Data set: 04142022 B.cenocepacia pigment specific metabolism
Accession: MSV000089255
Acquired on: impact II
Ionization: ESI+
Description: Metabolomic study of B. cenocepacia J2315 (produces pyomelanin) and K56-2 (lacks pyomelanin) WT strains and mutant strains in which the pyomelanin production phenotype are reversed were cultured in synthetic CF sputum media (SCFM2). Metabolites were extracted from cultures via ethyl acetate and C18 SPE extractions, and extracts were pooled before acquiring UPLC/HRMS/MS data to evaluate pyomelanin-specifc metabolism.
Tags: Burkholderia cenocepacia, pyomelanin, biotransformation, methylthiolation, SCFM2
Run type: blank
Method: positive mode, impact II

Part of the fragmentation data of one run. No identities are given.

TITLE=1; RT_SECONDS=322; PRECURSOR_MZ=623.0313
Ion m/z | Rel. Int.
:-: | :-:
125.9911 | 12
289.9421 | 11
331.9552 | 22
351.9611 | 17
392.2141 | 19
393.9724 | 31
413.9762 | 20
415.9724 | 25
455.9875 | 26
475.9929 | 29
477.9912 | 39
540.0067 | 73
558.0170 | 28
623.0336 | 100
$$$$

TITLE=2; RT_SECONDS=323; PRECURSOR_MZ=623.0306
Ion m/z | Rel. Int.
:-: | :-:
125.9912 | 10
289.9442 | 16
290.9281 | 11
291.9403 | 12
331.9525 | 23
351.9608 | 20
393.9723 | 38
413.9754 | 20
455.9870 | 23
475.9948 | 32
477.9884 | 36
540.0071 | 75
558.0168 | 22
623.0315 | 100
$$$$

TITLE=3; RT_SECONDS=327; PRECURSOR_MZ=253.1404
Ion m/z | Rel. Int.
:-: | :-:
251.1253 | 20
253.1407 | 100
$$$$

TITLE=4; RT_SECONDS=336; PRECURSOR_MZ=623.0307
Ion m/z | Rel. Int.
:-: | :-:
125.9911 | 14
289.9430 | 16
322.1986 | 14
331.9535 | 29
351.9614 | 17
393.9709 | 38
413.9782 | 26
415.9722 | 20
455.9894 | 26
475.9927 | 28
477.9889 | 30
540.0067 | 78
558.0168 | 32
623.0327 | 100
$$$$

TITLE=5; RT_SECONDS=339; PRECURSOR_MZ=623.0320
Ion m/z | Rel. Int.
:-: | :-:
269.9367 | 10
289.9431 | 12
290.9278 | 13
331.9530 | 25
351.9615 | 10
393.9717 | 33
413.9783 | 16
415.9756 | 16
455.9855 | 26
475.9941 | 28
477.9892 | 35
540.0065 | 64
558.0186 | 24
623.0312 | 100
$$$$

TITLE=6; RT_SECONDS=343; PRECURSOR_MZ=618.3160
Ion m/z | Rel. Int.
:-: | :-:
120.0803 | 67
121.0834 | 6
162.0910 | 8
175.1186 | 6
207.1123 | 16
246.1560 | 6
540.0059 | 8
618.3168 | 100
$$$$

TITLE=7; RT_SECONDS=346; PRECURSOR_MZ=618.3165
Ion m/z | Rel. Int.
:-: | :-:
86.0958 | 20
120.0804 | 69
540.0034 | 25
618.3150 | 100
$$$$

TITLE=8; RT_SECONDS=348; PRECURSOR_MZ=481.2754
Ion m/z | Rel. Int.
:-: | :-:
251.1255 | 100
252.1286 | 17
253.1406 | 40
$$$$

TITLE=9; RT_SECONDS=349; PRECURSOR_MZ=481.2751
Ion m/z | Rel. Int.
:-: | :-:
251.1252 | 100
252.1280 | 15
253.1407 | 71
254.1445 | 4
$$$$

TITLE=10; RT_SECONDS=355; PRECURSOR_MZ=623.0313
Ion m/z | Rel. Int.
:-: | :-:
269.9376 | 13
289.9446 | 14
331.9557 | 25
333.9512 | 13
351.9582 | 15
393.9700 | 40
413.9784 | 22
415.9723 | 23
455.9883 | 29
475.9942 | 27
477.9889 | 44
540.0077 | 76
558.0153 | 23
623.0327 | 100
$$$$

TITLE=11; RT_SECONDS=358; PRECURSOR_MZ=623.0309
Ion m/z | Rel. Int.
:-: | :-:
289.9442 | 16
291.9403 | 10
331.9537 | 31
351.9602 | 21
393.9720 | 41
413.9774 | 21
415.9713 | 18
455.9859 | 24
475.9925 | 32
477.9902 | 35
540.0068 | 73
541.0148 | 12
558.0173 | 31
623.0315 | 100
$$$$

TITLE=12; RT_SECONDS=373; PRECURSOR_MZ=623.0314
Ion m/z | Rel. Int.
:-: | :-:
125.9911 | 14
287.9481 | 13
289.9424 | 21
331.9554 | 30
351.9589 | 23
393.9716 | 44
413.9771 | 25
415.9747 | 20
455.9882 | 34
475.9935 | 37
477.9909 | 46
540.0058 | 82
558.0176 | 34
623.0295 | 100
$$$$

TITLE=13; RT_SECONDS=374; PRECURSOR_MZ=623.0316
Ion m/z | Rel. Int.
:-: | :-:
125.9916 | 11
269.9376 | 12
289.9415 | 11
331.9528 | 23
351.9604 | 19
393.9714 | 43
413.9763 | 21
415.9695 | 15
455.9872 | 28
475.9927 | 29
477.9892 | 45
540.0064 | 74
558.0170 | 35
623.0309 | 100
$$$$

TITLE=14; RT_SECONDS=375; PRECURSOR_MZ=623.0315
Ion m/z | Rel. Int.
:-: | :-:
187.1436 | 12
289.9443 | 16
331.9536 | 22
351.9600 | 16
393.9720 | 36
413.9785 | 23
415.9743 | 16
455.9876 | 25
457.9825 | 12
475.9949 | 31
477.9904 | 37
540.0082 | 67
558.0168 | 27
623.0317 | 100
$$$$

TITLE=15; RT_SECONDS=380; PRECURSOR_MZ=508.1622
Ion m/z | Rel. Int.
:-: | :-:
85.0276 | 5
183.0678 | 31
184.0710 | 5
216.0478 | 100
217.0508 | 11
508.1621 | 8
$$$$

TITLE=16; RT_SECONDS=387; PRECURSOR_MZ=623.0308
Ion m/z | Rel. Int.
:-: | :-:
269.9367 | 10
289.9426 | 11
331.9551 | 25
351.9604 | 14
393.9699 | 36
413.9772 | 19
415.9743 | 12
455.9859 | 20
475.9939 | 25
477.9886 | 32
540.0052 | 70
541.0103 | 10
558.0141 | 22
623.0318 | 100
$$$$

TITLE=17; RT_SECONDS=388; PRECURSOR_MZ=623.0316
Ion m/z | Rel. Int.
:-: | :-:
125.9912 | 14
269.9366 | 10
289.9419 | 11
290.9279 | 11
331.9529 | 25
393.9705 | 33
413.9785 | 27
415.9727 | 19
455.9864 | 28
475.9944 | 29
477.9889 | 39
540.0069 | 73
558.0182 | 28
623.0300 | 100
$$$$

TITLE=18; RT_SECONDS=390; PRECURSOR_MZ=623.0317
Ion m/z | Rel. Int.
:-: | :-:
287.9492 | 14
289.9431 | 15
331.9556 | 21
351.9598 | 16
393.9695 | 39
413.9785 | 22
415.9729 | 20
455.9899 | 23
475.9966 | 28
477.9930 | 34
540.0073 | 77
541.0094 | 12
558.0176 | 26
623.0322 | 100
$$$$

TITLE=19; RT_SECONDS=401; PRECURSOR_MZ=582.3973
Ion m/z | Rel. Int.
:-: | :-:
277.1430 | 14
277.1762 | 7
279.1565 | 40
281.1733 | 6
326.2303 | 100
327.2336 | 16
$$$$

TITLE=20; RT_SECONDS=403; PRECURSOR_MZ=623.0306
Ion m/z | Rel. Int.
:-: | :-:
269.9363 | 12
331.9528 | 21
349.9642 | 12
351.9610 | 19
353.9553 | 12
393.9721 | 36
413.9761 | 22
415.9742 | 23
455.9878 | 21
475.9940 | 29
477.9879 | 36
540.0068 | 88
558.0173 | 22
623.0313 | 100
$$$$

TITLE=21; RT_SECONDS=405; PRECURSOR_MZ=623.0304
Ion m/z | Rel. Int.
:-: | :-:
269.9373 | 13
289.9428 | 13
291.9380 | 14
331.9540 | 26
351.9581 | 22
393.9716 | 36
413.9773 | 24
415.9717 | 17
455.9887 | 29
475.9942 | 28
477.9889 | 42
540.0058 | 87
558.0158 | 25
623.0300 | 100
$$$$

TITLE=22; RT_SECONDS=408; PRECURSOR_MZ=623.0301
Ion m/z | Rel. Int.
:-: | :-:
289.9442 | 16
290.9267 | 12
291.9373 | 11
331.9548 | 22
351.9600 | 18
393.9704 | 35
413.9779 | 26
415.9741 | 23
455.9874 | 26
475.9936 | 25
477.9906 | 37
540.0052 | 72
558.0188 | 25
623.0327 | 100
$$$$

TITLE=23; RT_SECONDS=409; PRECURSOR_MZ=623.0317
Ion m/z | Rel. Int.
:-: | :-:
125.9913 | 13
269.9358 | 15
290.9255 | 14
331.9552 | 25
351.9609 | 20
393.9699 | 50
413.9786 | 27
415.9709 | 25
455.9855 | 25
475.9945 | 31
477.9880 | 38
540.0059 | 80
558.0172 | 30
623.0305 | 100
$$$$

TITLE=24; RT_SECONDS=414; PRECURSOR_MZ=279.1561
Ion m/z | Rel. Int.
:-: | :-:
277.1411 | 7
279.1566 | 100
$$$$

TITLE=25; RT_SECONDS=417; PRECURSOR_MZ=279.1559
Ion m/z | Rel. Int.
:-: | :-:
84.0799 | 3
86.0599 | 2
95.0852 | 2
105.0683 | 2
166.0835 | 6
277.1408 | 7
279.1566 | 100
$$$$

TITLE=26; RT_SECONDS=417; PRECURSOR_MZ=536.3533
Ion m/z | Rel. Int.
:-: | :-:
166.0835 | 9
279.1570 | 43
280.1613 | 7
280.1883 | 100
281.1919 | 12
$$$$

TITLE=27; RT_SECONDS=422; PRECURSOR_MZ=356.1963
Ion m/z | Rel. Int.
:-: | :-:
197.1076 | 9
239.1544 | 100
240.1572 | 18
356.1964 | 53
$$$$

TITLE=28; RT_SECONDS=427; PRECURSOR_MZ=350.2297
Ion m/z | Rel. Int.
:-: | :-:
348.2153 | 5
350.2306 | 100
$$$$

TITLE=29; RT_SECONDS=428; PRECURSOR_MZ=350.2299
Ion m/z | Rel. Int.
:-: | :-:
348.2161 | 4
350.2302 | 100
$$$$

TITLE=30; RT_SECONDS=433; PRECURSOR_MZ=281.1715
Ion m/z | Rel. Int.
:-: | :-:
279.1562 | 21
281.1716 | 100
$$$$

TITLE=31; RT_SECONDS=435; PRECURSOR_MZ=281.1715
Ion m/z | Rel. Int.
:-: | :-:
279.1563 | 22
281.1718 | 100
$$$$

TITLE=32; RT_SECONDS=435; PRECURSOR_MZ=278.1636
Ion m/z | Rel. Int.
:-: | :-:
79.0532 | 74
81.0698 | 94
93.0687 | 99
95.0849 | 91
107.0850 | 100
121.0998 | 94
158.0771 | 94
163.1490 | 80
223.1702 | 82
$$$$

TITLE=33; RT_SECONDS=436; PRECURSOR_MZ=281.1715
Ion m/z | Rel. Int.
:-: | :-:
279.1565 | 26
281.1720 | 100
$$$$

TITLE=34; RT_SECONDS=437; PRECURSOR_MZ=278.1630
Ion m/z | Rel. Int.
:-: | :-:
79.0542 | 31
81.0688 | 100
93.0694 | 59
95.0844 | 64
107.0851 | 42
109.1016 | 46
149.0721 | 43
163.1478 | 42
223.1682 | 41
235.1669 | 39
$$$$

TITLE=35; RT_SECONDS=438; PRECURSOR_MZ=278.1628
Ion m/z | Rel. Int.
:-: | :-:
79.0539 | 53
81.0694 | 100
91.0538 | 61
93.0689 | 84
95.0851 | 73
107.0851 | 57
109.1003 | 67
121.1009 | 73
157.0694 | 62
158.0782 | 67
223.1687 | 72
$$$$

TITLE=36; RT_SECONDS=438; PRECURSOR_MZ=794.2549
Ion m/z | Rel. Int.
:-: | :-:
184.0537 | 77
185.0560 | 9
212.0487 | 13
241.0755 | 100
242.0771 | 10
269.0714 | 12
271.1081 | 97
272.1116 | 14
299.1030 | 16
439.1399 | 12
496.1605 | 12
567.1656 | 29
568.1679 | 8
794.2537 | 38
$$$$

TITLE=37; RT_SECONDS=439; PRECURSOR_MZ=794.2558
Ion m/z | Rel. Int.
:-: | :-:
184.0538 | 84
212.0492 | 15
241.0756 | 93
242.0775 | 13
269.0703 | 12
271.1081 | 100
272.1109 | 16
299.1024 | 13
439.1405 | 13
496.1615 | 15
539.1699 | 10
567.1656 | 34
568.1678 | 7
794.2542 | 46
$$$$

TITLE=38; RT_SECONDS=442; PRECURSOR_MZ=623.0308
Ion m/z | Rel. Int.
:-: | :-:
269.9374 | 19
279.1582 | 17
331.9545 | 26
367.1808 | 18
393.9701 | 43
413.9774 | 18
415.9716 | 17
455.9875 | 24
475.9939 | 30
477.9910 | 43
540.0070 | 77
541.0074 | 17
558.0164 | 38
623.0320 | 100
$$$$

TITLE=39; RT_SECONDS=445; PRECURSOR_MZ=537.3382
Ion m/z | Rel. Int.
:-: | :-:
279.1565 | 100
280.1599 | 18
281.1723 | 27
$$$$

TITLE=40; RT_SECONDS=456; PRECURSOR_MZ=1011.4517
Ion m/z | Rel. Int.
:-: | :-:
196.1076 | 11
209.0920 | 24
224.1029 | 9
226.1187 | 28
236.1031 | 9
250.1180 | 5
254.1131 | 37
308.1604 | 11
431.2040 | 5
449.2141 | 32
450.2169 | 8
459.1967 | 7
477.2090 | 9
1011.4509 | 100
$$$$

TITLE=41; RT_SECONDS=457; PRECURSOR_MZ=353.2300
Ion m/z | Rel. Int.
:-: | :-:
95.0858 | 5
351.2141 | 33
353.2308 | 100
$$$$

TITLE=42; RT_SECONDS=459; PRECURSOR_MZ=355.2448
Ion m/z | Rel. Int.
:-: | :-:
76.0382 | 4
81.0691 | 7
95.0849 | 6
353.2311 | 40
355.2451 | 100
$$$$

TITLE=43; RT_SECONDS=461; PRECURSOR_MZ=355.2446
Ion m/z | Rel. Int.
:-: | :-:
81.0695 | 5
95.0849 | 5
353.2303 | 32
355.2452 | 100
$$$$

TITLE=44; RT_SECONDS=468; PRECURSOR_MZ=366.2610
Ion m/z | Rel. Int.
:-: | :-:
166.0828 | 9
182.0493 | 5
366.2607 | 100
$$$$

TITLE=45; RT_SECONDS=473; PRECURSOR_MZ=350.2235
Ion m/z | Rel. Int.
:-: | :-:
155.1052 | 100
277.2161 | 93
$$$$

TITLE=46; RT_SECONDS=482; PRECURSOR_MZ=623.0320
Ion m/z | Rel. Int.
:-: | :-:
125.9922 | 10
289.9430 | 19
331.9546 | 18
351.9636 | 15
393.9707 | 36
413.9734 | 21
415.9730 | 21
455.9867 | 28
475.9952 | 29
477.9897 | 46
540.0068 | 78
558.0193 | 27
623.0317 | 100
$$$$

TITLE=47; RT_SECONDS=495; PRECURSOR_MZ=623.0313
Ion m/z | Rel. Int.
:-: | :-:
269.9366 | 14
289.9424 | 24
291.9390 | 14
331.9530 | 19
351.9581 | 18
393.9709 | 32
413.9763 | 19
415.9735 | 23
455.9883 | 27
475.9923 | 33
477.9903 | 43
540.0062 | 75
558.0174 | 29
623.0303 | 100
$$$$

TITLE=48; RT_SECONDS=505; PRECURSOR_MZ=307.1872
Ion m/z | Rel. Int.
:-: | :-:
84.0794 | 3
305.1725 | 16
307.1875 | 100
$$$$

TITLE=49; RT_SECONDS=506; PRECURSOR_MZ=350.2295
Ion m/z | Rel. Int.
:-: | :-:
333.1739 | 4
350.2303 | 100
$$$$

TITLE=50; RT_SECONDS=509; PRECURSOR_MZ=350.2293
Ion m/z | Rel. Int.
:-: | :-:
81.0696 | 3
91.0536 | 4
93.0702 | 4
121.1009 | 3
333.1742 | 6
350.2308 | 100
$$$$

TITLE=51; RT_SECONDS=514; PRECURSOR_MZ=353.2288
Ion m/z | Rel. Int.
:-: | :-:
84.0794 | 3
126.0903 | 2
278.2460 | 4
320.2593 | 3
335.2196 | 4
351.2147 | 11
353.2297 | 100
$$$$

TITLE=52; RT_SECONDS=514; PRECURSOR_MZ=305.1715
Ion m/z | Rel. Int.
:-: | :-:
305.1718 | 100
$$$$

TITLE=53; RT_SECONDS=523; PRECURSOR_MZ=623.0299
Ion m/z | Rel. Int.
:-: | :-:
289.9450 | 16
331.9547 | 22
351.9618 | 19
393.9730 | 38
413.9790 | 20
415.9720 | 18
455.9881 | 23
475.9929 | 29
477.9888 | 36
540.0050 | 78
558.0159 | 26
623.0311 | 100
$$$$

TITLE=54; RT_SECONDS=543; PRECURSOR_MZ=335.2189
Ion m/z | Rel. Int.
:-: | :-:
317.2105 | 5
333.2041 | 11
335.2193 | 100
$$$$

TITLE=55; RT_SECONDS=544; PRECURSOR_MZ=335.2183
Ion m/z | Rel. Int.
:-: | :-:
91.0551 | 4
333.2040 | 12
335.2191 | 100
$$$$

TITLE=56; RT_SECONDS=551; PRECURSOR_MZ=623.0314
Ion m/z | Rel. Int.
:-: | :-:
289.9434 | 19
331.9543 | 16
351.9609 | 13
393.9703 | 37
413.9767 | 19
415.9737 | 19
455.9868 | 30
475.9931 | 24
477.9894 | 47
540.0059 | 59
558.0179 | 35
621.4176 | 87
623.0329 | 100
$$$$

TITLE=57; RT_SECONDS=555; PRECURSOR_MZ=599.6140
Ion m/z | Rel. Int.
:-: | :-:
76.0751 | 100
168.0111 | 48
186.0224 | 23
308.0165 | 26
326.0260 | 33
348.0470 | 17
559.5844 | 19
560.0828 | 30
560.5811 | 26
561.0801 | 19
588.6103 | 23
589.1099 | 25
597.6160 | 31
598.1135 | 41
$$$$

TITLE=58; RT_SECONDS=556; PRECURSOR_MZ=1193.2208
Ion m/z | Rel. Int.
:-: | :-:
1086.1281 | 6
1161.1927 | 15
1162.1976 | 10
1163.1987 | 7
1175.2092 | 5
1193.2213 | 100
$$$$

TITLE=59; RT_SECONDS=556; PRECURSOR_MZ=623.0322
Ion m/z | Rel. Int.
:-: | :-:
289.9438 | 13
291.9380 | 10
331.9526 | 20
351.9584 | 12
393.9710 | 28
413.9773 | 18
415.9713 | 20
455.9853 | 18
475.9948 | 28
477.9886 | 33
540.0071 | 51
558.0190 | 20
621.4175 | 100
623.0322 | 75
$$$$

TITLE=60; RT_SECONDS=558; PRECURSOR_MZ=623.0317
Ion m/z | Rel. Int.
:-: | :-:
125.9904 | 11
331.9537 | 29
351.9596 | 18
393.9705 | 47
413.9743 | 23
415.9712 | 17
455.9859 | 21
475.9903 | 28
477.9895 | 37
540.0060 | 74
558.0178 | 33
621.4169 | 93
623.0320 | 100
$$$$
